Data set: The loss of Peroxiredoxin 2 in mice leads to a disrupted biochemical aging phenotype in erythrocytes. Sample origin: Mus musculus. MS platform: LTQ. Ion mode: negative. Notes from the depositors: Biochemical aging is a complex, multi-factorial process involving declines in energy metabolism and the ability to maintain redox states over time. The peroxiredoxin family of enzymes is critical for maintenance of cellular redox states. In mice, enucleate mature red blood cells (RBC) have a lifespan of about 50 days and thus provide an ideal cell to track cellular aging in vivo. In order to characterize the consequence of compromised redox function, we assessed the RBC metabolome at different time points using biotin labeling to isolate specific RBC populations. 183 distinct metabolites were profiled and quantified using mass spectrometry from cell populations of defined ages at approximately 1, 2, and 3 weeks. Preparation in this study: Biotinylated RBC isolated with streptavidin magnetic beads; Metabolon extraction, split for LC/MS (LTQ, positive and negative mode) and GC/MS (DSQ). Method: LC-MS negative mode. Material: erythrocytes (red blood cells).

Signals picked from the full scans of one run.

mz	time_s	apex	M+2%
536.0	90	3.5e3	-
316.5	90	2.3e3	-
747.7	90	2.2e3	-
366.8	90	2.1e3	-
328.2	90	2.1e3	-
557.2	90	1.9e3	-
312.7	91	1.1e4	-
350.9	91	4.8e3	-
228.0	91	3.5e3	-
302.1	91	2.6e3	-
242.1	92	2.9e3	-
363.1	92	5.8e3	-
364.2	92	2.9e3	-
206.2	92	1.9e3	-
707.1	92	1.4e4	17
259.1	92	5.2e3	-
237.2	92	3.6e3	-
355.0	92	2.3e3	-
518.3	92	2.0e3	-
296.4	92	1.8e3	-
729.2	92	1.8e3	-
293.2	93	2.1e3	-
240.1	94	3.8e3	-
314.4	94	1.6e3	-
258.3	94	1.6e3	-
262.4	94	1.5e3	-
120.3	94	4.6e3	-
174.1	94	3.1e3	-
204.4	95	2.2e3	-
410.1	95	2.0e3	-
210.2	95	1.7e3	-
338.3	96	3.1e3	-
417.1	96	2.1e3	-
246.9	96	1.5e3	-
236.2	96	3.3e3	-
156.3	97	2.2e3	-
309.2	97	2.2e3	-
202.2	97	1.7e3	-
272.5	99	1.7e3	-
193.1	99	3.3e3	-
190.1	100	1.0e4	-
228.3	100	4.6e3	-
398.2	100	2.5e3	-
274.2	100	1.8e3	-
339.0	101	2.1e3	-
226.2	101	2.0e3	-
365.3	101	1.8e3	-
316.7	101	3.0e3	-
250.9	101	1.8e3	-
443.0	102	2.5e3	-
312.3	102	1.5e3	-
328.7	102	1.7e3	-
208.2	102	1.7e3	-
373.1	102	2.1e3	-
167.1	103	6.1e3	-
383.1	103	3.1e3	-
328.9	104	2.3e3	-
420.9	104	2.0e3	27
264.3	104	1.6e3	-
356.8	104	1.5e3	-
244.8	104	3.8e3	-
154.2	104	2.4e3	-
204.1	104	2.0e3	-
266.4	104	1.6e3	-
328.1	104	1.6e3	-
189.1	105	1.5e4	-
251.2	105	1.7e3	-
325.8	105	1.6e3	-
286.8	105	1.5e3	-
246.1	106	1.7e3	-
182.3	107	5.2e3	-
390.2	107	1.9e3	-
301.2	107	2.0e3	-
434.2	107	7.2e3	-
338.4	107	3.1e3	-
328.5	107	2.3e3	-
457.0	107	2.3e3	-
313.2	108	1.7e3	-
229.0	108	5.9e3	-
242.4	109	1.7e3	-
250.6	109	1.1e4	-
273.1	109	1.9e3	-
379.3	109	1.6e3	-
342.3	109	1.5e3	-
120.3	110	3.8e3	-
382.7	110	1.9e3	-
341.3	110	1.8e3	-
328.1	110	1.6e3	-
192.1	111	2.2e3	-
266.6	111	2.2e3	-
387.1	111	1.9e3	-
237.1	111	2.5e3	-
285.0	112	5.3e3	-
629.0	112	4.5e3	-
303.1	112	3.6e3	-
302.1	112	3.1e3	-
350.6	112	1.8e3	-
202.3	112	1.7e3	-
262.6	112	1.5e3	-
302.9	112	4.0e3	-
254.5	113	1.0e4	-
363.1	113	1.7e3	-
478.7	113	1.9e3	-
630.1	113	1.9e3	-
239.2	114	5.1e3	-
344.3	114	4.8e3	-
217.2	114	3.8e3	-
268.1	114	3.7e3	-
257.2	114	3.1e3	-
275.9	114	3.1e3	-
210.1	114	3.0e3	-
480.7	114	1.9e3	-
322.7	114	1.8e3	-
218.0	114	1.4e4	-
233.9	114	1.1e4	-
233.3	114	1.1e4	-
367.3	114	7.4e3	-
217.0	114	5.6e3	-
170.2	114	5.4e3	-
219.1	114	4.5e3	-
208.1	114	4.3e3	-
383.1	114	3.2e3	-
715.4	114	2.8e3	-
272.2	114	2.4e3	-
275.0	114	1.8e3	-
562.1	114	1.7e3	-
356.0	114	1.7e3	-
578.1	114	1.5e3	-
205.1	115	4.7e3	-
222.1	115	2.5e3	-
326.5	115	2.1e3	-
366.2	115	1.6e3	-
258.3	115	1.6e3	-
443.0	116	2.3e3	-
758.1	116	2.1e3	-
216.3	116	2.0e3	-
377.3	116	1.7e3	-
220.1	116	1.5e3	-
339.4	116	1.5e3	-
164.1	116	1.4e4	-
328.3	116	2.5e3	-
338.3	117	2.8e3	-
160.3	117	2.2e3	-
325.1	117	1.8e3	-
338.7	117	3.4e3	-
221.1	117	2.6e3	-
293.2	117	1.7e3	-
324.7	117	1.7e3	-
178.1	118	1.1e4	-
266.2	118	4.8e3	-
327.2	118	2.4e3	-
329.2	119	2.0e3	-
261.1	119	2.0e3	-
300.7	119	2.2e3	-
330.6	119	1.9e3	-
326.4	119	1.8e3	-
228.4	120	4.3e3	-
363.0	120	2.3e3	-
246.1	120	1.8e3	-
266.7	120	4.1e3	-
156.2	120	1.7e3	-
132.3	121	4.8e3	-
328.7	121	3.0e3	-
311.3	121	1.9e3	-
244.9	121	2.9e3	-
629.1	122	1.5e3	-
314.9	122	1.7e3	-
427.1	123	1.8e3	-
229.0	123	6.5e3	-
485.9	123	4.5e3	-
194.2	123	3.7e3	-
443.0	123	2.8e3	-
401.3	124	2.5e3	-
242.2	124	1.8e3	-
120.3	125	5.0e3	-
929.1	125	1.6e3	-
156.5	126	3.0e3	-
250.6	127	2.5e3	-
326.3	127	1.9e3	-
324.9	127	1.8e3	-
142.2	127	2.3e3	-
373.1	127	1.7e3	-
263.3	127	1.5e3	-
291.3	128	4.5e3	-
455.3	128	3.1e3	-
646.8	128	2.2e3	-
246.1	128	2.2e3	-
836.0	128	1.6e3	-
439.3	129	1.1e4	11
292.0	129	6.5e3	-
244.2	129	5.2e3	-
320.7	129	4.2e3	-
834.3	129	3.8e3	-
938.7	129	2.8e3	-
271.3	129	2.7e3	-
224.1	129	2.1e3	-
462.1	129	2.0e3	-
624.7	129	1.4e4	-
623.8	129	4.1e3	-
293.2	129	2.3e3	-
478.3	129	1.8e3	-
252.3	130	1.7e3	-
647.7	130	4.5e3	-
206.2	130	3.6e3	-
438.4	130	3.1e3	-
204.2	130	2.0e3	-
309.2	130	1.5e3	-
203.1	131	6.7e3	-
194.3	131	4.0e3	-
327.0	131	2.7e3	-
324.9	131	1.6e3	-
313.7	131	1.8e3	-
247.2	131	2.2e3	-
329.9	131	1.7e3	-
397.2	132	1.9e3	-
381.1	132	2.2e3	-
418.4	132	1.5e3	-
249.2	133	1.7e3	-
192.1	133	3.7e3	-
417.3	133	2.8e3	-
191.1	135	3.7e3	-
453.1	135	1.9e3	-
242.3	135	1.7e3	-
328.9	136	2.6e3	-
272.9	136	1.7e3	-
226.2	136	1.6e3	-
228.3	136	4.0e3	-
417.3	138	2.1e3	-
333.3	138	2.0e3	-
327.9	138	1.6e3	-
338.8	139	3.1e3	-
391.2	139	2.2e3	-
266.6	139	1.9e3	-
120.4	140	3.7e3	-
270.2	140	2.7e3	-
346.3	141	2.8e3	18
251.0	142	2.4e3	-
254.6	142	7.9e3	-
237.1	143	5.8e3	-
267.0	144	2.4e3	-
258.7	146	1.7e3	-
206.2	146	5.1e3	-
238.2	146	4.1e3	-
558.8	146	3.0e3	-
328.3	146	2.4e3	-
315.1	146	2.0e3	-
324.9	147	2.5e3	-
334.6	147	1.8e3	-
273.0	147	1.8e3	-
356.7	147	1.6e3	-
338.5	147	3.2e3	-
300.6	147	2.9e3	-
339.6	147	2.0e3	-
417.3	148	2.2e3	-
126.2	148	1.2e4	-
254.3	149	1.5e4	-
125.2	149	4.4e3	-
272.1	149	4.4e3	-
338.1	149	2.2e3	-
266.5	149	1.9e3	-
202.2	149	1.7e3	-
132.2	149	3.9e3	-
250.8	150	3.3e3	-
330.5	150	2.4e3	-
315.8	150	2.3e3	-
339.0	150	1.7e3	-
274.1	150	1.7e3	-
250.3	150	1.5e3	-
301.0	151	3.7e3	-
237.1	151	3.5e3	-
329.0	151	2.6e3	-
377.1	151	1.5e3	-
309.2	151	1.5e3	-
148.2	152	8.4e3	-
316.7	152	3.3e3	-
254.6	153	9.1e3	-
326.3	154	2.1e3	-
357.2	155	3.2e3	-
240.1	155	1.6e3	-
406.8	155	1.5e3	-
244.2	155	1.5e3	-
338.1	155	2.0e3	-
313.4	155	1.5e3	-
324.6	156	1.9e3	-
362.8	156	1.6e3	-
389.1	156	3.2e3	-
372.7	156	2.9e3	-
339.0	156	2.3e3	-
389.3	157	1.9e3	-
315.3	157	1.7e3	-
267.1	157	3.0e3	-
328.6	157	2.9e3	-
194.1	158	5.5e3	-
293.3	158	1.9e3	-
194.3	158	5.8e3	-
217.1	158	2.5e3	-
140.2	158	1.9e3	-
333.5	158	1.7e3	-
120.3	159	4.8e3	-
329.3	160	2.0e3	-
287.0	160	3.2e3	-
364.2	160	2.7e3	-
249.3	160	1.6e3	-
286.5	161	2.7e3	-
309.3	161	1.9e3	-
418.4	161	1.7e3	-
440.5	161	1.6e3	-
328.9	161	3.3e3	-
372.9	161	2.4e3	-
334.5	161	2.4e3	-
237.1	161	2.3e3	-
350.6	161	2.1e3	-
331.3	161	1.6e3	-
267.1	162	3.4e3	-
460.2	162	1.8e3	-
327.0	163	3.7e3	-
367.2	163	3.0e3	-
286.6	163	2.4e3	-
267.4	164	1.9e3	-
592.7	164	1.6e3	-
238.1	164	4.7e3	-
315.1	164	2.0e3	-
203.1	165	4.6e3	-
244.7	165	3.3e3	-
177.2	166	4.8e3	-
400.3	166	2.3e3	-
549.2	166	2.5e3	-
328.1	166	2.5e3	-
345.2	166	1.6e3	-
191.1	167	3.0e3	-
250.8	167	4.3e3	-
300.5	167	2.3e3	-
222.3	167	2.0e3	-
334.3	167	2.0e3	-
265.2	167	1.6e3	-
363.2	167	1.5e3	-
309.3	167	1.5e3	-
373.3	167	1.5e3	-
302.3	168	1.5e3	-
328.5	168	2.7e3	-
558.7	168	2.0e3	-
142.3	168	1.8e3	-
413.3	169	4.2e3	27
412.7	169	1.7e3	-
228.9	169	9.9e3	-
303.2	169	3.0e3	-
435.1	169	1.7e3	-
316.6	170	3.0e3	-
338.6	170	4.1e3	-
356.7	170	2.1e3	-
333.3	171	2.2e3	-
334.8	171	1.6e3	-
160.3	171	2.8e3	-
273.1	171	2.2e3	-
270.1	172	1.5e4	-
272.1	172	5.3e3	-
156.4	172	2.7e3	-
327.8	172	1.9e3	-
353.7	172	1.9e3	-
286.9	172	1.7e3	-
223.1	173	7.3e3	-
284.3	173	6.7e3	-
285.2	173	4.0e3	-
222.4	173	2.8e3	-
365.5	173	2.5e3	-
324.8	173	3.1e3	-
862.9	173	1.8e3	-
251.7	173	1.6e3	-
231.0	174	4.2e3	-
420.1	174	3.4e3	-
642.0	174	3.3e3	-
170.2	174	2.7e3	-
210.0	174	2.5e3	-
322.7	174	2.2e3	-
310.4	174	2.1e3	-
821.1	174	2.1e3	-
296.2	174	1.9e3	-
360.1	174	1.6e3	-
248.6	174	1.5e3	-
421.1	174	1.1e4	19
236.0	174	1.0e4	-
243.2	174	9.8e3	-
494.8	174	6.2e3	-
238.0	174	3.8e3	-
237.1	174	3.4e3	-
216.4	174	3.3e3	-
818.9	174	3.3e3	-
822.1	174	2.8e3	-
496.9	174	2.3e3	-
220.2	174	2.1e3	-
446.3	174	1.9e3	-
301.9	174	1.8e3	-
257.4	174	5.0e3	-
193.1	174	4.9e3	-
320.7	174	3.9e3	-
294.1	174	2.3e3	-
437.1	174	2.3e3	-
156.2	174	2.1e3	-
264.2	174	1.6e3	-
419.1	175	1.5e4	-
